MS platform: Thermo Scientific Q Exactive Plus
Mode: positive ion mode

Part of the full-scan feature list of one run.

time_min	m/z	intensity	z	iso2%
10.34	655.0783	4.2e6	3	-
10.34	488.7689	3.3e6	2	-
10.34	483.2981	2.7e6	-	-
10.34	487.3042	2.5e6	2	-
10.34	491.8117	2.5e6	-	-
10.34	487.5549	2.5e6	-	-
10.34	478.7909	2.0e6	2	-
10.34	479.0418	1.9e6	2	-
10.34	643.7272	1.8e6	3	-
10.34	649.4028	1.7e6	3	-
10.34	496.5695	1.7e6	-	-
10.34	620.3715	1.6e6	3	-
10.34	480.2557	1.6e6	2	-
10.34	464.2823	1.5e6	2	-
10.34	638.0518	1.3e6	3	-
10.34	517.3293	1.2e6	-	-
10.34	500.3025	8.4e5	-	-
10.34	488.0564	6.7e5	-	-
10.34	492.3135	5.9e5	-	-
10.34	976.5307	5.7e5	1	-
10.34	428.3212	5.0e5	1	-
10.35	453.2560	3.1e6	2	-
10.35	491.5607	2.8e6	2	-
10.35	483.0475	2.7e6	2	-
10.35	502.9807	1.5e6	3	-
10.35	444.7429	1.4e6	2	-
10.35	436.2298	7.5e5	2	-
10.35	483.8000	5.7e5	1	-
10.35	609.0203	5.3e5	3	-
10.35	614.6956	5.3e5	3	-
10.35	973.6009	5.2e5	2	-
10.36	382.2793	8.6e5	1	-
10.36	610.3554	4.8e5	3	-
10.38	645.0627	2.9e6	3	-
10.38	274.1433	2.9e6	1	-
10.38	488.3057	2.8e6	2	-
10.38	302.2322	2.6e6	1	-
10.38	488.5565	2.6e6	-	-
10.38	482.2589	1.6e6	2	-
10.38	639.3873	1.1e6	3	-
10.38	484.0492	1.0e6	2	-
10.38	633.7119	1.0e6	3	-
10.38	475.5360	9.1e5	2	-
10.38	475.7868	9.1e5	-	-
10.38	479.7928	8.4e5	2	-
10.38	484.3003	8.3e5	-	-
10.38	471.2793	8.0e5	2	-
10.38	628.0372	7.8e5	3	-
10.38	480.0435	7.5e5	-	-
10.38	471.5302	6.9e5	1	-
10.38	489.0580	5.9e5	-	-
10.38	473.7457	5.5e5	-	-
10.39	669.7537	3.1e6	3	-
10.39	502.5672	2.8e6	2	-
10.39	494.0541	2.8e6	2	-
10.39	498.5614	2.7e6	-	-
10.39	489.7973	2.5e6	2	-
10.39	498.3104	2.5e6	2	-
10.39	494.3049	2.5e6	-	-
10.39	502.8182	2.4e6	-	-
10.39	490.0482	2.2e6	2	-
10.39	507.5759	1.8e6	-	-
10.39	658.4027	1.5e6	3	-
10.39	664.0782	1.3e6	3	-
10.39	438.2327	1.2e6	2	-
10.39	652.7272	1.1e6	3	-
10.39	499.0629	6.6e5	-	-
10.39	494.8064	5.8e5	-	-
10.39	429.7195	4.8e5	2	-
10.39	492.9653	4.7e5	-	-
10.40	635.0466	1.3e6	3	-
10.40	629.3711	5.7e5	3	-
10.40	481.0445	5.3e5	-	-
10.40	480.7935	5.2e5	2	-
10.41	517.6562	1.4e6	3	-
10.41	511.9809	6.1e5	-	-
10.43	499.3121	3.5e6	2	-
10.43	499.5630	3.5e6	-	-
10.43	510.7819	3.1e6	2	-
10.43	659.7382	2.9e6	3	-
10.43	502.2687	1.6e6	2	-
10.43	486.7933	1.4e6	2	-
10.43	491.0500	1.2e6	-	-
10.43	495.0558	1.2e6	2	-
10.43	486.5426	1.2e6	2	-
10.43	648.3875	1.1e6	3	-
10.43	495.3068	1.1e6	-	-
10.43	490.7993	1.0e6	2	-
10.43	654.0628	9.9e5	3	-
10.43	482.5368	9.8e5	-	-
10.43	500.0645	8.6e5	-	-
10.43	642.7124	7.6e5	3	-
10.44	513.8247	3.3e6	-	-
10.44	505.0604	3.2e6	2	-
10.44	684.4290	3.0e6	3	-
10.44	513.5737	3.0e6	2	-
10.44	505.3115	2.8e6	-	-
10.44	509.3171	2.7e6	2	-
10.44	509.5678	2.6e6	-	-
10.44	518.5824	2.2e6	-	-
10.44	501.0547	2.0e6	2	-
10.44	649.7220	1.3e6	3	-
10.44	678.7535	1.2e6	3	-
10.44	673.0779	1.0e6	3	-
10.44	667.4024	7.9e5	3	-
10.44	1017.6274	7.5e5	2	-
10.44	510.0692	7.2e5	-	-
10.44	514.3263	6.9e5	-	-
10.44	505.8128	6.1e5	-	-
10.44	420.2585	5.5e5	-	-
10.45	482.2927	3.2e6	1	7
10.45	475.2690	3.1e6	2	-
10.45	500.3033	2.2e6	2	-
10.45	466.7558	1.5e6	2	-
10.45	507.6405	6.9e5	3	-
10.45	1048.6144	5.4e5	1	-
10.45	644.0466	5.0e5	3	-
10.47	480.2768	4.0e6	1	-
10.47	1031.5884	2.6e6	1	28
10.47	504.2717	2.0e6	2	-
10.47	462.2662	1.8e6	1	-
10.47	674.4134	1.8e6	3	-
10.47	491.8000	9.2e5	2	-
10.47	668.7381	9.0e5	3	-
10.47	495.7586	6.3e5	2	-
10.47	492.0511	5.9e5	-	-
10.48	510.5695	3.8e6	-	-
10.48	510.3187	3.6e6	2	-
10.48	511.8103	2.5e6	2	-
10.48	506.3135	1.4e6	-	-
10.48	497.5491	1.3e6	2	-
10.48	502.0563	1.2e6	-	-
10.48	532.6658	1.2e6	3	-
10.48	497.8002	1.2e6	-	-
10.48	493.2925	1.1e6	2	-
10.48	493.5431	9.3e5	1	-
10.48	511.0711	8.3e5	-	-
10.48	663.0627	7.6e5	3	-
10.48	657.3877	6.4e5	3	-
10.48	526.6562	6.0e5	3	-
10.48	682.0779	5.7e5	3	-
10.48	520.9805	5.1e5	-	-
10.48	451.7326	5.0e5	2	-
10.49	524.8311	3.6e6	-	-
10.49	524.5801	3.3e6	2	-
10.49	520.5743	3.0e6	-	-
10.49	516.3174	2.9e6	1	-
10.49	516.0671	2.9e6	2	-
10.49	520.3235	2.6e6	2	-
10.49	512.0612	2.3e6	2	-
10.49	529.5890	1.7e6	-	-
10.49	699.1042	1.7e6	3	-
10.49	460.2457	1.5e6	2	-
10.49	525.3334	8.4e5	-	-
10.49	516.8195	8.3e5	-	-
10.49	687.7532	8.2e5	3	-
10.49	693.4286	7.9e5	3	-
10.49	521.0758	7.2e5	-	-
10.49	472.3472	5.3e5	1	-
10.51	532.7949	2.8e6	2	-
10.51	524.2815	1.4e6	2	-
10.51	664.3970	9.0e5	3	-
10.51	502.8069	8.9e5	2	-
10.51	503.0576	8.4e5	-	-
10.52	521.3259	3.3e6	2	-
10.52	521.5761	3.2e6	-	-
10.52	689.0892	1.4e6	3	-
10.52	513.0631	1.2e6	-	-
10.52	508.8066	1.2e6	2	-
10.52	508.5559	1.2e6	2	-
10.52	418.2065	1.1e6	1	-
10.52	512.8125	1.1e6	2	-
10.52	683.4137	5.4e5	3	-
10.52	677.7380	4.8e5	3	-
10.53	531.5812	2.9e6	-	-
10.53	535.8381	2.9e6	-	-
10.53	527.3248	2.7e6	2	-
10.53	535.5869	2.7e6	2	-
10.53	523.0679	2.6e6	-	-
10.53	531.3306	2.6e6	2	-
10.53	527.0737	2.5e6	2	-
10.53	522.8169	2.4e6	2	-
10.53	540.5956	1.7e6	-	-
10.53	713.7799	1.5e6	3	-
10.53	504.5501	1.1e6	-	-
10.53	504.2992	1.0e6	2	-
10.53	522.0777	9.1e5	-	-
10.53	480.2559	7.6e5	2	-
10.53	523.5698	6.9e5	-	-
10.53	275.0910	6.1e5	-	-
10.53	708.1048	5.7e5	3	-
10.53	535.6563	5.3e5	3	-
10.53	702.4288	4.9e5	3	-
10.53	696.7540	4.9e5	3	-
10.53	1061.6536	4.7e5	-	-
10.55	448.3053	3.2e6	1	-
10.55	273.0754	2.1e6	1	-
10.55	526.2849	2.1e6	2	-
10.55	430.2948	1.9e6	1	-
10.55	497.7840	1.7e6	-	-
10.55	547.0070	1.3e6	3	-
10.55	412.2841	9.0e5	-	-
10.55	532.0827	8.7e5	-	-
10.55	679.0729	7.8e5	3	-
10.55	536.3408	7.5e5	-	-
10.55	541.3316	7.3e5	3	-
10.55	489.2708	7.2e5	2	-
10.55	517.7718	6.2e5	2	-
10.56	513.8135	1.2e6	2	-
10.56	514.0643	1.1e6	2	-
10.56	650.3501	1.0e6	1	14
10.57	532.3319	3.9e6	2	-
10.57	532.5828	3.6e6	-	-
10.57	551.6021	1.8e6	-	-
10.57	528.0756	1.4e6	2	-
10.57	519.8135	1.4e6	-	-
10.57	519.5622	1.3e6	2	-
10.57	528.3264	1.3e6	-	-
10.57	524.0698	1.2e6	-	-
10.57	523.8192	1.1e6	2	-
10.57	533.0843	1.1e6	-	-
10.57	515.3059	1.1e6	2	-
10.57	703.7646	1.1e6	3	-
10.57	515.5566	1.0e6	-	-
10.59	538.3310	2.8e6	-	-
10.59	554.8084	2.8e6	2	-
10.59	546.8447	2.7e6	2	-
10.59	542.5877	2.6e6	-	-
10.59	546.5934	2.4e6	2	-
10.59	542.3366	2.3e6	2	-
10.59	538.0802	2.3e6	2	-
10.59	534.0745	2.3e6	-	-
10.59	533.8234	2.2e6	-	-
10.59	546.2948	1.2e6	2	-
10.59	728.4553	1.1e6	3	-
10.59	538.8326	9.0e5	-	-
10.59	543.0892	8.2e5	-	-
10.59	534.5762	7.2e5	-	-
10.59	536.9916	5.2e5	-	-
10.60	524.8197	1.2e6	2	-
10.60	525.0708	1.2e6	-	-
10.60	561.6827	1.1e6	3	-
10.60	556.0073	6.0e5	-	-
10.60	693.7486	5.7e5	3	-
10.61	543.5892	3.9e6	2	-
10.61	543.3383	3.5e6	2	-
10.61	539.0819	1.5e6	2	-
10.61	530.8198	1.3e6	-	-
10.61	535.0761	1.3e6	-	-
10.61	534.8254	1.3e6	2	-
10.61	530.5690	1.2e6	2	-
10.61	526.3121	1.1e6	2	-
10.61	526.5631	9.4e5	1	-
10.61	718.4398	7.2e5	3	-
10.61	520.5633	4.9e5	2	-
10.63	519.2953	3.2e6	2	-
10.63	557.8511	3.0e6	-	-
10.63	553.5940	2.8e6	2	-
10.63	557.6001	2.8e6	2	-
10.63	549.3374	2.8e6	-	-
10.63	553.3432	2.6e6	2	-
10.63	544.8298	2.3e6	2	-
10.63	549.0867	2.2e6	2	-
10.63	545.0809	1.9e6	2	-
10.63	562.6089	1.9e6	-	-
10.63	548.2979	1.7e6	2	-
10.63	539.3327	1.5e6	-	-
10.63	558.3525	9.3e5	-	-
10.63	743.1310	7.0e5	3	-
10.63	549.8390	7.0e5	-	-
10.63	511.2840	6.6e5	2	-
10.63	464.2846	5.3e5	-	-
10.64	539.7850	5.1e5	2	-
10.65	554.5961	3.6e6	-	-
10.65	554.3453	3.2e6	2	-
10.65	576.8214	2.1e6	2	-
10.65	536.0774	1.2e6	-	-
10.65	541.5755	1.1e6	2	-
10.65	535.8265	1.1e6	2	-
10.65	568.3081	1.1e6	2	-
10.65	576.6925	1.0e6	3	-
10.65	195.1378	7.1e5	-	-
10.65	527.3134	5.0e5	2	-
10.67	568.8577	2.6e6	-	-
10.67	560.3446	2.3e6	-	-
10.67	564.3503	2.3e6	2	-
10.67	568.6068	2.1e6	2	-
10.67	564.6012	2.1e6	-	-
10.67	556.0878	2.0e6	2	-
10.67	163.0389	1.9e6	1	-
10.67	560.0937	1.9e6	2	-
10.67	573.6157	1.9e6	-	-
10.67	555.8367	1.9e6	2	-
10.67	550.3394	1.4e6	-	-
10.67	550.0886	1.3e6	2	-
10.67	537.5694	1.1e6	-	-
10.67	546.0829	1.1e6	-	-
10.67	555.0978	1.1e6	-	-
10.67	537.3208	1.0e6	2	-
10.67	541.8266	9.5e5	-	-
10.67	757.8066	7.4e5	3	-
10.67	560.8461	6.7e5	-	-
10.67	565.1026	6.6e5	-	-
10.67	569.3598	6.3e5	-	-
10.67	733.1154	6.2e5	3	-
10.68	546.8330	1.0e6	2	-
10.69	547.0839	9.2e5	2	-
10.71	583.8697	4.3e6	2	-
10.71	565.6027	3.1e6	-	-
10.71	565.3522	2.7e6	2	-
10.71	571.3511	2.3e6	-	-
10.71	579.8642	2.3e6	-	-
10.71	575.6075	2.2e6	-	-
10.71	567.0942	2.1e6	2	-
10.71	571.1001	2.0e6	2	-
10.71	579.6134	1.9e6	2	-
10.71	566.8432	1.8e6	2	-
10.71	584.6221	1.7e6	-	-
10.71	570.3114	1.6e6	2	-
10.71	532.7953	1.2e6	2	-
10.71	552.5822	1.2e6	2	-
10.71	561.3468	1.2e6	-	-
10.71	561.0955	1.2e6	2	-
10.71	548.3255	1.1e6	2	-
10.71	556.8390	1.1e6	2	-
10.71	552.8330	1.1e6	1	-
10.71	557.0896	1.1e6	-	-
10.71	548.5761	1.0e6	-	-
10.71	591.0335	8.9e5	1	-
10.71	566.1043	8.7e5	-	-
10.71	580.3672	7.3e5	-	-
10.71	524.2819	7.3e5	2	-
10.71	571.8525	6.5e5	-	-
10.71	585.3586	6.1e5	3	-
10.71	576.1092	6.0e5	-	-
10.71	1149.5315	5.7e5	1	-
10.71	542.3110	5.4e5	-	-
10.71	561.7986	5.0e5	-	-
10.71	591.7021	4.9e5	-	-
10.72	575.3570	1.8e6	2	-
10.72	462.2328	1.1e6	1	-
10.73	598.8344	1.7e6	2	-
10.73	558.0908	1.0e6	-	-
10.73	590.3212	1.0e6	2	-
10.75	594.8761	3.9e6	2	-
10.75	576.6090	2.7e6	-	-
10.75	576.3582	2.5e6	2	-
10.75	590.8705	1.8e6	2	-
10.75	578.1005	1.7e6	-	-
10.75	586.6139	1.6e6	2	-
10.75	590.6197	1.6e6	2	-
10.75	582.1064	1.5e6	2	-
10.75	595.6282	1.5e6	-	-
10.75	577.8494	1.3e6	2	-
10.75	572.3525	1.2e6	-	-
10.75	572.1018	1.1e6	2	-
10.75	559.5829	1.0e6	1	-
10.75	568.0959	9.8e5	-	-
10.75	557.8396	9.6e5	2	-
10.75	577.1106	9.2e5	-	-
10.75	567.8455	8.9e5	2	-
10.75	563.8402	8.4e5	1	-
10.75	559.3324	7.3e5	2	-
10.75	578.6026	5.2e5	-	-
10.75	582.8588	5.0e5	-	-
10.76	582.3570	1.7e6	1	-
10.76	464.2999	1.5e6	1	-
10.76	586.3626	1.5e6	2	-
10.76	563.5887	1.0e6	2	-
10.76	605.7087	7.6e5	3	-
10.77	592.3241	1.4e6	2	-
10.77	569.0970	9.9e5	-	-
10.77	568.8459	8.9e5	2	-
10.77	583.8112	5.0e5	2	-
10.79	606.1333	4.2e6	-	-
10.79	605.8825	3.4e6	2	-
10.79	587.3646	2.3e6	2	-
10.79	601.8771	1.5e6	2	-
10.79	606.6349	1.3e6	-	-
10.79	593.3638	1.3e6	2	-
10.79	601.6261	1.3e6	2	-
10.79	563.8227	1.2e6	2	-
10.79	597.6202	1.2e6	2	-
10.79	589.1069	1.2e6	2	-
10.79	597.3693	1.1e6	2	-
10.79	593.1129	9.8e5	2	-
10.79	579.1024	9.1e5	-	-
10.79	583.1082	8.9e5	2	-
10.79	578.8519	8.6e5	2	-
10.79	588.1171	8.5e5	-	-
10.79	287.0547	8.2e5	-	-
10.79	574.5953	7.9e5	2	-
10.79	570.5892	7.9e5	-	-
10.79	570.3385	7.6e5	2	-
10.79	612.3340	7.3e5	2	-
10.79	555.3104	5.2e5	2	-
10.79	546.2946	5.1e5	2	-
10.79	474.6920	5.1e5	-	-
10.79	471.2865	4.9e5	-	-
10.80	629.3605	3.8e6	2	-
